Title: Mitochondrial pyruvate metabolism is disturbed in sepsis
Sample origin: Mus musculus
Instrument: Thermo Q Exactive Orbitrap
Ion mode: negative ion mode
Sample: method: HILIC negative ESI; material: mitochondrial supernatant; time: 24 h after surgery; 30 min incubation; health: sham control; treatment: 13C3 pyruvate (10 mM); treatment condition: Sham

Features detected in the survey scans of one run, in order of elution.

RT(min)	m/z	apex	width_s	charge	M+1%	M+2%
24.79	456.295	3.9e5	13	-	-	-
24.80	340.138	8.8e5	13	-	-	-
24.80	306.181	6.4e5	15	-	-	-
24.81	184.134	3.3e6	17	-	-	-
24.81	266.139	2.1e6	29	-	-	-
24.81	241.144	4.3e5	17	-	-	-
24.82	267.207	6.7e5	20	-	-	-
24.82	345.274	6.3e5	37	-	-	-
24.82	166.124	5.7e5	14	-	-	-
24.83	343.258	3.8e6	19	1	20	-
24.84	157.100	4.2e5	22	-	-	-
24.85	289.164	9.4e5	24	-	-	-
24.86	285.253	6.6e5	34	-	-	-
24.86	303.199	3.4e5	49	-	-	-
24.87	283.238	1.3e6	20	-	-	-
24.87	324.143	9.1e5	13	-	-	-
24.88	243.170	4.1e6	17	1	14	-
24.88	213.149	9.0e5	19	-	-	-
24.88	209.118	7.5e5	30	-	-	-
24.89	138.092	7.8e5	16	-	-	-
24.89	255.207	6.1e5	20	-	-	-
24.89	398.126	3.2e5	11	-	-	-
24.90	238.108	3.4e6	14	1	13	-
24.90	411.121	6.3e5	12	-	-	-
24.91	312.180	3.9e6	66	1	18	-
24.91	401.328	4.0e5	29	-	-	-
24.92	315.227	6.9e5	40	-	-	-
24.92	226.151	5.1e5	7	-	-	-
24.92	334.177	4.1e5	47	-	-	-
24.93	296.149	1.5e6	30	1	17	-
24.93	352.156	7.4e5	120	-	-	-
24.93	341.206	7.3e5	29	-	-	-
24.93	156.106	4.7e5	18	-	-	-
24.93	100.926	3.1e5	30	-	-	-
24.94	306.133	6.8e5	11	-	-	-
24.94	340.174	6.6e5	65	-	-	-
24.94	323.196	3.9e5	92	-	-	-
24.95	186.077	9.5e5	29	-	-	-
24.96	73.029	5.1e6	45	-	-	-
24.96	556.360	5.7e5	16	-	-	-
24.97	375.276	1.1e6	32	1	27	-
24.98	329.206	1.1e6	22	-	-	-
24.98	312.144	3.3e5	43	-	-	-
24.98	402.296	3.2e5	28	-	-	-
24.99	236.095	3.9e5	11	-	-	-
24.99	226.150	3.4e5	15	-	-	-
25.01	220.097	6.3e5	21	-	-	-
25.01	178.124	3.7e5	27	-	-	-
25.01	377.274	3.6e5	25	-	-	-
25.02	282.198	6.4e5	21	-	-	-
25.03	237.160	4.7e5	36	-	-	-
25.04	268.154	4.6e6	25	1	16	-
25.04	509.359	1.8e6	20	1	31	-
25.04	427.317	3.9e5	33	-	-	-
25.04	574.386	3.4e5	11	-	-	-
25.05	315.199	3.3e5	47	-	-	-
25.06	281.194	8.3e6	24	-	-	-
25.06	143.108	6.2e6	21	-	-	-
25.06	347.232	1.6e6	16	-	-	-
25.06	318.182	9.0e5	26	-	-	-
25.06	321.180	6.0e5	14	-	-	-
25.06	199.145	3.8e5	27	-	-	-
25.06	483.307	3.6e5	25	-	-	-
25.06	356.078	3.3e5	13	-	-	-
25.07	254.175	4.8e6	21	1	15	-
25.07	322.163	4.9e5	36	-	-	-
25.07	172.134	3.7e5	64	-	-	-
25.08	407.254	4.5e5	19	-	-	-
25.09	257.158	3.1e6	14	-	-	-
25.09	277.191	5.1e5	14	-	-	-
25.11	348.235	3.9e5	14	-	-	-
25.13	211.153	2.5e6	26	-	-	-
25.13	252.196	1.5e6	37	-	-	-
25.13	280.199	3.1e5	7	-	-	-
25.14	354.190	2.9e6	13	1	18	-
25.14	253.167	5.9e5	17	-	-	-
25.14	225.149	5.8e5	17	-	-	-
25.14	144.111	5.8e5	17	-	-	-
25.15	153.092	6.2e5	32	-	-	-
25.15	255.171	5.2e5	61	-	-	-
25.16	128.072	7.3e5	33	-	-	-
25.17	413.264	6.2e5	24	-	-	-
25.17	522.354	6.1e5	16	-	-	-
25.18	303.227	1.0e6	16	-	-	-
25.18	239.176	5.3e5	18	-	-	-
25.18	187.134	4.1e5	17	-	-	-
25.18	227.176	3.4e5	75	-	-	-
25.19	367.295	8.1e5	33	1	28	-
25.19	294.134	3.9e5	13	-	-	-
25.20	401.264	3.3e5	13	-	-	-
25.20	239.148	3.1e5	18	-	-	-
25.21	222.113	1.6e6	25	-	-	-
25.21	201.149	5.0e5	13	-	-	-
25.22	295.201	4.8e6	21	-	-	-
25.22	320.185	3.5e5	14	-	-	-
25.22	230.175	3.3e5	44	-	-	-
25.25	284.185	2.7e6	37	1	17	-
25.25	344.169	4.4e5	26	-	-	-
25.25	540.373	4.2e5	17	-	-	-
25.26	284.149	2.6e6	13	-	-	-
25.26	357.237	1.9e6	26	1	20	-
25.26	296.204	8.0e5	19	-	-	-
25.26	412.142	4.2e5	9	-	-	-
25.26	250.217	3.6e5	24	-	-	-
25.27	209.105	1.5e6	17	-	-	-
25.27	239.128	6.0e5	13	-	-	-
25.27	208.101	3.7e5	10	-	-	-
25.27	98.025	3.4e5	195	-	-	-
25.27	356.261	3.1e5	21	-	-	-
25.28	265.131	3.5e5	15	-	-	-
25.28	372.321	3.3e5	31	-	-	-
25.29	296.185	9.5e6	35	1	17	-
25.29	301.212	9.7e5	19	-	-	-
25.29	348.192	8.1e5	12	-	-	-
25.29	285.217	3.2e5	25	-	-	-
25.30	355.258	1.4e6	26	-	-	-
25.30	280.154	9.7e5	77	-	-	-
25.30	285.152	3.5e5	12	-	-	-
25.31	539.370	1.3e6	14	-	-	-
25.31	241.191	1.1e6	16	-	-	-
25.31	625.443	8.4e5	10	1	35	-
25.31	299.196	3.7e5	78	-	-	-
25.32	355.294	5.6e5	35	-	-	-
25.32	194.082	4.5e5	106	-	-	-
25.32	295.237	4.2e5	29	-	-	-
25.33	297.217	2.2e6	34	-	-	-
25.33	351.263	6.6e5	23	-	-	-
25.33	328.247	4.8e5	17	-	-	-
25.33	271.173	3.2e5	12	-	-	-
25.33	394.220	3.1e5	10	-	-	-
25.34	241.144	6.5e5	14	-	-	-
25.34	253.163	3.4e5	55	-	-	-
25.35	172.958	5.6e5	58	-	-	-
25.37	303.191	2.7e6	24	1	17	-
25.38	312.126	1.3e6	12	1	19	-
25.38	298.220	3.5e5	32	-	-	-
25.39	425.337	6.6e6	20	1	25	-
25.39	553.385	1.4e6	9	1	35	-
25.39	154.124	1.0e6	14	-	-	-
25.39	536.370	4.0e5	12	-	-	-
25.39	537.354	3.9e5	12	-	-	-
25.39	219.050	3.3e5	32	-	-	-
25.40	244.174	4.5e5	20	-	-	-
25.41	236.201	7.1e5	13	-	-	-
25.41	171.122	6.5e5	20	-	-	-
25.43	184.170	1.7e6	14	-	-	-
25.43	413.301	9.2e5	18	-	-	-
25.43	342.190	7.8e5	50	-	-	-
25.43	258.189	4.7e5	21	-	-	-
25.43	291.170	3.6e5	14	-	-	-
25.44	317.206	1.5e6	20	1	16	-
25.44	253.144	1.3e6	13	-	-	-
25.45	272.149	6.5e5	19	-	-	-
25.45	240.154	3.2e5	6	-	-	-
25.46	257.186	3.5e6	21	-	-	-
25.46	113.024	1.9e6	501	-	-	-
25.46	481.327	1.1e6	11	1	33	-
25.46	467.312	1.0e6	13	1	28	-
25.46	498.354	8.6e5	12	-	-	-
25.46	264.243	6.1e5	26	-	-	-
25.46	209.154	4.1e5	13	-	-	-
25.47	98.061	3.9e6	37	-	-	-
25.47	171.150	1.9e6	16	-	-	-
25.47	523.375	1.4e6	13	-	-	-
25.47	580.469	5.6e5	12	-	-	-
25.47	484.338	5.2e5	17	-	-	-
25.47	240.153	3.9e5	13	-	-	-
25.47	399.285	3.3e5	25	-	-	-
25.48	242.167	5.6e5	10	-	-	-
25.48	242.164	3.1e5	12	-	-	-
25.48	248.165	3.1e5	26	-	-	-
25.49	198.150	2.8e6	30	1	14	-
25.50	325.211	1.1e6	38	-	-	-
25.50	310.237	4.7e5	25	-	-	-
25.50	126.092	3.1e5	18	-	-	-
25.51	525.391	1.9e6	9	1	32	-
25.52	142.124	6.2e6	25	-	-	-
25.52	283.238	2.1e6	47	1	19	-
25.52	524.378	4.3e5	13	-	-	-
25.53	511.375	1.3e6	20	-	-	-
25.53	213.149	9.8e5	18	-	-	-
25.53	293.162	3.6e5	22	-	-	-
25.55	344.242	1.1e7	24	-	-	-
25.55	343.258	5.0e6	38	1	20	-
25.55	350.231	8.5e5	14	-	-	-
25.56	233.118	2.1e6	17	1	16	-
25.56	315.179	4.0e5	13	-	-	-
25.56	512.378	3.9e5	19	-	-	-
25.56	144.111	3.4e5	21	-	-	-
25.59	345.245	2.1e6	22	-	-	-
25.60	339.227	1.8e6	33	-	-	-
25.60	397.306	1.1e6	62	-	-	-
25.60	371.290	3.5e5	60	-	-	-
25.60	297.180	3.4e5	22	-	-	-
25.61	342.299	7.2e6	17	-	-	-
25.61	356.278	3.6e5	36	-	-	-
25.61	322.195	3.3e5	18	-	-	-
25.62	284.222	1.1e7	24	1	17	-
25.62	260.164	6.1e5	18	-	-	-
25.62	143.127	6.1e5	17	-	-	-
25.64	320.198	9.5e5	22	-	-	-
25.64	340.230	3.8e5	12	-	-	-
25.65	337.284	2.3e6	42	1	23	-
25.66	252.160	2.0e6	72	-	-	-
25.66	343.302	1.6e6	16	-	-	-
25.66	386.253	3.7e5	31	-	-	-
25.67	211.133	6.4e6	21	1	14	-
25.67	283.173	4.7e5	32	-	-	-
25.70	282.170	2.9e6	31	-	-	-
25.70	329.287	9.8e5	17	-	-	-
25.71	298.274	1.2e6	29	-	-	-
25.72	381.238	6.4e5	43	-	-	-
25.73	227.128	1.7e6	16	-	-	-
25.74	328.284	4.8e6	20	-	-	-
25.74	214.144	2.4e6	43	-	-	-
25.74	201.149	1.6e6	13	-	-	-
25.74	337.211	9.7e5	13	-	-	-
25.74	196.170	6.7e5	19	-	-	-
25.74	127.113	3.7e5	18	-	-	-
25.75	226.181	1.7e6	38	-	-	-
25.78	286.201	1.7e6	28	-	-	-
25.78	359.225	3.8e5	62	-	-	-
25.78	215.165	3.2e5	13	-	-	-
25.80	243.179	2.1e6	17	-	-	-
25.80	243.159	1.1e6	12	-	-	-
25.80	267.207	7.6e5	41	-	-	-
25.81	327.227	1.9e6	41	1	18	-
25.81	183.139	1.4e6	35	-	-	-
25.81	338.195	9.2e5	29	-	-	-
25.81	155.108	8.4e5	45	-	-	-
25.81	220.134	5.4e5	28	-	-	-
25.81	112.002	3.5e5	98	-	-	-
25.81	320.185	3.1e5	25	-	-	-
25.82	359.253	1.3e6	39	-	-	-
25.85	318.227	9.3e5	55	-	-	-
25.85	363.227	7.9e5	14	-	-	-
25.85	193.123	5.3e5	25	-	-	-
25.85	248.165	3.3e5	39	-	-	-
25.85	284.214	3.3e5	12	-	-	-
25.86	262.144	5.8e5	16	-	-	-
25.86	495.343	3.4e5	26	-	-	-
25.86	239.128	3.4e5	21	-	-	-
25.86	240.196	3.3e5	22	-	-	-
25.87	357.310	6.8e5	43	-	-	-
25.87	321.253	5.1e5	26	-	-	-
25.87	269.222	3.7e5	31	-	-	-
25.88	196.134	2.3e6	32	-	-	-
25.88	324.180	8.0e5	73	-	-	-
25.88	383.290	6.4e5	34	-	-	-
25.88	282.198	3.9e5	17	-	-	-
25.88	319.214	3.6e5	15	-	-	-
25.88	445.186	3.4e5	12	-	-	-
25.88	527.370	3.3e5	28	-	-	-
25.88	334.177	3.3e5	22	-	-	-
25.88	393.238	3.3e5	22	-	-	-
25.88	215.148	3.2e5	29	-	-	-
25.88	102.056	2.1e6	18	-	-	-
25.88	308.185	1.4e6	29	1	18	-
25.88	223.133	1.0e6	22	-	-	-
25.88	185.118	3.9e5	17	-	-	-
25.88	336.193	3.5e5	14	-	-	-
25.89	310.201	8.5e6	15	1	18	-
25.89	264.196	2.5e6	51	1	18	-
25.89	192.139	8.2e5	39	-	-	-
25.89	250.217	3.7e5	12	-	-	-
25.90	335.209	5.5e5	17	-	-	-
25.91	115.919	9.6e5	3	-	-	-
25.91	325.200	5.8e5	19	-	-	-
25.91	368.206	4.9e5	94	-	-	-
25.91	423.321	3.5e5	57	-	-	-
25.91	304.167	3.5e5	23	-	-	-
25.92	283.190	3.5e5	22	-	-	-
25.94	239.059	1.0e7	14	-	-	-
25.94	329.243	2.1e6	18	1	18	-
25.94	224.027	5.8e5	12	-	-	-
25.95	223.028	3.3e6	14	-	-	-
25.95	240.059	1.5e6	13	-	-	-
25.95	297.046	4.6e5	14	-	-	-
25.95	159.894	4.2e5	113	-	-	-
25.95	350.195	4.1e5	85	-	-	-
25.95	309.180	3.6e5	40	-	-	-
25.95	253.082	3.5e5	10	-	-	-
25.96	186.150	1.8e6	33	-	-	-
25.96	100.077	9.1e5	72	-	-	-
25.96	325.284	3.8e5	38	-	-	-
25.96	338.268	3.3e5	14	-	-	-
25.97	170.910	6.0e5	60	-	-	-
25.97	271.173	3.7e5	20	-	-	-
25.97	172.908	3.4e5	70	-	-	-
25.98	343.222	3.6e5	15	-	-	-
25.99	241.056	1.0e6	13	-	-	-
25.99	240.062	6.5e5	14	-	-	-
25.99	282.225	4.2e5	30	-	-	-
25.99	178.911	3.6e5	59	-	-	-
25.99	182.155	3.3e5	22	-	-	-
26.00	176.909	8.8e5	91	-	-	-
26.00	174.908	6.5e5	59	-	-	-
26.00	173.909	5.8e5	77	-	-	-
26.00	156.895	4.0e5	113	-	-	-
26.01	292.191	1.7e6	13	1	19	-
26.01	399.285	3.3e5	29	-	-	-
26.02	334.248	3.3e6	16	1	20	-
26.02	411.321	7.4e5	61	-	-	-
26.03	316.211	1.2e6	25	-	-	-
26.03	162.893	5.9e5	110	-	-	-
26.03	330.182	3.3e5	11	-	-	-
26.05	370.233	3.9e5	16	-	-	-
26.06	291.170	6.7e5	17	-	-	-
26.06	484.375	4.6e5	16	-	-	-
26.09	355.230	1.6e6	17	-	-	-
26.09	160.893	4.4e5	102	-	-	-
26.09	175.909	3.4e5	59	-	-	-
26.11	327.263	4.8e5	22	-	-	-
26.11	223.121	3.1e5	30	-	-	-
26.12	237.136	5.8e5	26	-	-	-
26.12	387.275	4.3e5	11	-	-	-
26.12	322.200	7.9e5	24	-	-	-
26.13	354.226	7.6e6	20	-	-	-
26.13	386.309	8.7e5	32	-	-	-
26.14	187.134	9.2e5	15	-	-	-
26.15	313.164	3.5e5	12	-	-	-
26.15	271.202	3.4e5	69	-	-	-
26.16	386.272	3.8e6	13	-	-	-
26.16	385.305	3.6e6	33	-	-	-
26.16	353.315	3.2e5	19	-	-	-
26.17	256.191	2.3e6	30	1	15	-
26.19	239.067	1.4e6	11	-	-	-
26.19	99.009	8.0e5	6	-	-	-
26.19	185.118	3.4e5	16	-	-	-
26.20	167.071	3.3e5	25	-	-	-
26.22	224.129	3.6e6	25	-	-	-
26.22	326.195	2.3e6	139	1	19	-
26.22	365.243	2.1e6	21	-	-	-
26.22	194.155	7.7e5	25	-	-	-
26.22	368.315	7.3e5	15	-	-	-
26.22	334.177	3.1e5	22	-	-	-
26.22	354.263	3.1e5	16	-	-	-
26.23	140.108	2.1e6	21	-	-	-
26.23	279.207	1.5e6	28	1	21	-
26.23	395.254	1.3e6	14	-	-	-
26.23	359.209	4.2e5	16	-	-	-
26.23	143.127	4.1e5	18	-	-	-
26.24	381.310	3.4e5	22	-	-	-
26.25	236.105	1.2e6	13	-	-	-
26.25	351.227	5.5e5	46	-	-	-
26.25	384.201	4.8e5	22	-	-	-
26.25	366.246	4.3e5	22	-	-	-
26.25	224.075	3.8e5	18	-	-	-
26.25	397.233	3.7e5	31	-	-	-
26.26	383.253	5.4e6	19	1	21	-
26.26	416.020	1.7e6	15	-	-	-
26.26	296.131	5.3e5	18	-	-	-
26.26	220.146	5.0e5	13	-	-	-
26.26	303.227	3.6e5	14	-	-	-
26.26	346.258	3.6e5	21	-	-	-
26.26	492.344	3.1e5	41	-	-	-
26.27	221.154	9.4e5	12	-	-	-
26.27	335.232	5.6e5	47	-	-	-
26.28	320.198	8.2e5	51	-	-	-
26.28	225.132	4.4e5	22	-	-	-
26.28	225.160	3.3e5	13	-	-	-
26.29	323.232	3.1e6	22	1	18	-
26.29	327.235	1.5e6	20	-	-	-
26.30	250.180	1.1e6	42	-	-	-
26.32	326.232	8.1e6	20	-	-	-
26.32	296.204	3.8e5	32	-	-	-
26.33	251.176	5.0e5	21	-	-	-
26.33	298.220	3.6e5	31	-	-	-
26.33	301.220	3.4e5	13	-	-	-
26.34	315.191	6.9e5	21	-	-	-
26.34	264.159	6.6e5	58	-	-	-
26.35	355.222	8.8e5	44	-	-	-
26.35	159.066	3.1e5	5	-	-	-
26.35	411.249	3.1e5	25	-	-	-
26.36	309.169	5.9e5	11	-	-	-
26.36	183.186	1.7e6	14	-	-	-
26.36	250.144	1.2e6	48	-	-	-
26.36	134.025	3.6e5	24	-	-	-
26.38	427.353	5.0e5	33	-	-	-
26.38	210.186	3.4e5	10	-	-	-
26.39	816.573	3.1e5	10	-	-	-
26.40	309.253	4.2e5	14	-	-	-
26.40	181.171	3.9e5	10	-	-	-
26.40	387.248	3.5e5	22	-	-	-
26.42	236.128	4.0e6	22	-	-	-
26.42	363.227	1.1e6	23	-	-	-
26.42	195.139	1.1e6	14	-	-	-
26.42	254.212	6.6e5	20	-	-	-
26.42	239.165	5.5e5	25	-	-	-
26.42	325.248	5.0e5	47	-	-	-
26.43	296.222	5.7e5	17	-	-	-
26.43	98.025	3.2e5	14	-	-	-
26.44	227.176	1.5e6	17	-	-	-
26.44	334.201	4.5e5	153	-	-	-
26.46	314.232	8.0e5	49	-	-	-
26.46	432.322	4.0e5	49	-	-	-
26.46	357.209	3.5e5	17	-	-	-
26.47	239.128	4.5e6	14	1	16	-
26.47	311.232	1.5e6	32	1	20	-
26.47	237.132	5.6e5	24	-	-	-
